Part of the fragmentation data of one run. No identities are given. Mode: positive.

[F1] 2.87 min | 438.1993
mass rel_int
438.197 9999
303.121 2035
299.059 533
241.138 479
136.087 554
129.079 788
105.071 810
87.048 490
85.067 671
85.030 7161

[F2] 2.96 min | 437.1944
mass rel_int
437.190 9999
435.317 1219
329.282 1368
153.072 1219
136.079 1144
121.099 1144
110.069 2189
110.027 1020
93.074 1393
86.100 1045

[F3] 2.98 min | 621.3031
mass rel_int
361.273 1440
184.075 9999
125.001 3730
105.072 951
98.984 1567
93.072 1307
91.056 1523
86.099 4702
81.072 1276
79.055 933

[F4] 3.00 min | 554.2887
mass rel_int
414.272 2013
413.269 9999
184.074 2193
131.087 2553
128.064 1822
117.072 2734
95.050 1540
91.056 4455
84.084 1518
79.055 3723

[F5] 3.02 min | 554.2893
mass rel_int
554.295 5307
413.274 9447
184.076 9999
117.071 3291
105.073 4592
105.049 3779
91.057 7328
86.098 4233
84.083 3388
79.057 3779

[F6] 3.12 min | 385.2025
mass rel_int
351.388 454
288.273 475
190.958 516
134.073 1218
133.067 9999
106.072 629
105.071 6860
105.047 526
86.097 495
79.057 1073

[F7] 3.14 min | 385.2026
mass rel_int
251.131 746
145.079 586
134.075 1039
133.068 9999
125.002 893
123.082 1815
107.091 615
105.072 3176
95.087 834
85.037 600

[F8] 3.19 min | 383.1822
mass rel_int
216.033 1276
182.054 1276
162.972 1172
147.117 1379
133.066 9999
125.058 1276
107.050 1897
105.070 4724
102.971 1241
86.096 1172

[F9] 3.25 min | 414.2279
mass rel_int
397.203 2500
314.286 1178
135.081 2380
134.063 1058
120.093 1466
119.087 9999
119.060 1418
108.092 1297
107.087 4255
91.054 1610

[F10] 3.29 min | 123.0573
mass rel_int
123.055 9750
111.032 466
109.061 994
105.067 1056
80.102 341
80.051 9999
78.032 1087

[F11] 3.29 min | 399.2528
mass rel_int
383.285 2512
299.170 5219
135.082 9901
119.088 5219
110.075 2364
109.064 3005
107.087 9999
105.072 8422
91.058 7094
86.098 2610

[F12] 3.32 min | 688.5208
mass rel_int
688.523 1643
503.308 745
184.076 9999
177.114 676
133.088 1273
129.105 518
125.003 2820
89.061 5468
86.099 2414
81.034 650

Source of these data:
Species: Mus musculus
Acquired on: maXis
Study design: Mice were infected with Trypanosoma cruzi strains and hearts were sampled during acute and chronic infection alongside uninfected age-matched controls. Hearts were divided into sections from base to apex and extracted with aqueous and organic solvents to map metabolite changes in Chagas disease.
This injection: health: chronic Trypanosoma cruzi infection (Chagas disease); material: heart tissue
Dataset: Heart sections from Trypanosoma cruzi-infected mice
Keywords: Trypanosoma cruzi, Chagas disease, heart sections, cell culture, parasite, acute
